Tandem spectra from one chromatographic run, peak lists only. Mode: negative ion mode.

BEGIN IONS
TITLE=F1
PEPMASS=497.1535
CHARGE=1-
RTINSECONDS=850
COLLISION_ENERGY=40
116.9288 100
180.8909 70
115.9210 57
437.1327 17
497.1509 7
417.1951 6
99.9262 6
100.9341 4
302.3017 4
410.1111 3
243.8650 3
241.8867 3
239.9073 3
393.1529 3
252.9819 2
90.0216 2
374.0900 2
74.9824 2
END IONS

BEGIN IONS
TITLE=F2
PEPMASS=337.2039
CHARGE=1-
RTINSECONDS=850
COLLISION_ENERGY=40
337.2081 100
305.1820 60
110.9931 11
152.9685 9
108.9960 8
289.1497 8
209.0279 8
302.2985 7
223.0433 7
319.1779 7
210.0363 7
323.1913 7
287.1487 7
154.1039 6
291.2015 6
66.9357 5
76.0553 5
END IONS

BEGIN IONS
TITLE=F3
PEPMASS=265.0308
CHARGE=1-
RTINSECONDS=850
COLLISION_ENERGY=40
133.0095 100
265.0320 29
221.0239 22
131.0141 21
96.9604 19
247.0202 10
132.0140 5
END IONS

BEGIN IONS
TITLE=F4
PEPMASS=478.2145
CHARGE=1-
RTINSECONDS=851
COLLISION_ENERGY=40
478.2137 100
302.2811 39
252.0036 25
466.8966 21
435.1328 19
400.9182 19
END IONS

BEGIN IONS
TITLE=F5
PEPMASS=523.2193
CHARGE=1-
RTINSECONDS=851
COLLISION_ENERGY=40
505.2043 100
116.9288 54
141.1150 31
391.1996 30
224.9148 26
267.2309 24
81.9925 23
END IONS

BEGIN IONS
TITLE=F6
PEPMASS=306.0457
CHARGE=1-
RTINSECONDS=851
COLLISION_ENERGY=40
174.0246 100
288.0347 93
175.0206 87
306.0441 34
130.0176 27
302.3040 20
244.0273 19
131.0142 18
56.0071 10
END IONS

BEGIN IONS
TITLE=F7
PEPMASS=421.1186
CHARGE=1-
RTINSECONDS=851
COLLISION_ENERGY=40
421.1182 100
80.9654 58
251.9233 25
233.9121 15
237.8709 15
234.9204 13
236.8625 11
99.9260 11
261.9431 10
406.0966 7
302.2771 5
116.9292 5
236.8992 5
177.9034 5
235.8919 4
115.9208 4
275.9603 4
246.9205 4
403.1035 4
177.0161 4
302.3098 4
403.1616 4
78.9590 3
130.8544 3
253.8670 3
115.8707 3
END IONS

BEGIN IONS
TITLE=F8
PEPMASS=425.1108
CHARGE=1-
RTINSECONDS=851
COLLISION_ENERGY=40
425.1109 100
99.9262 80
361.1481 36
183.0119 15
218.9764 8
232.9918 6
115.9211 5
339.1654 5
325.1843 5
197.0291 4
323.1664 4
260.2676 4
198.9295 3
137.9402 3
71.0057 3
END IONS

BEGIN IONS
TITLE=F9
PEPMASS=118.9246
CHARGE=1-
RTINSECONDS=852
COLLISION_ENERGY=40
118.9246 100
101.9242 3
99.9260 2
101.9308 1
87.0981 1
101.1394 1
END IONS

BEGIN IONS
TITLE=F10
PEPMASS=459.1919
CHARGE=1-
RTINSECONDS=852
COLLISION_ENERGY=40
154.9480 100
399.1715 36
214.9153 31
445.2397 12
214.1280 12
91.0587 10
309.3535 10
END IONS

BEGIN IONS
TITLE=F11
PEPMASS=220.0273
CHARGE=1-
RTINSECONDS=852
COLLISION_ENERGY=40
220.0272 100
89.0024 8
88.0060 6
143.9251 4
87.0066 3
117.9290 3
80.9676 3
176.0209 3
202.0170 2
202.8510 2
67.0761 2
147.1364 2
89.8814 2
END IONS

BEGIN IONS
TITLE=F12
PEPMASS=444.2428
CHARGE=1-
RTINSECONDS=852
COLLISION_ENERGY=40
444.2480 100
98.9563 18
302.2961 10
129.9111 6
196.1902 5
386.1989 5
260.0746 5
END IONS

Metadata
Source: Mus musculus
MS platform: Thermo Q Exactive HF hybrid Orbitrap
Study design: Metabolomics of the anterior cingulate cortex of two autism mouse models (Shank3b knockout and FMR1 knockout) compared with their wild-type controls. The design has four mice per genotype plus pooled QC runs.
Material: anterior cingulate cortex
Strain: FVB129 (wild-type control for FMR1)
Genotype: wild type
Sample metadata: treatment: WT; chromatography: Reversed phase; Thermo Hypersil GOLD aQ (100 x 2.1mm,1.9um)
Study: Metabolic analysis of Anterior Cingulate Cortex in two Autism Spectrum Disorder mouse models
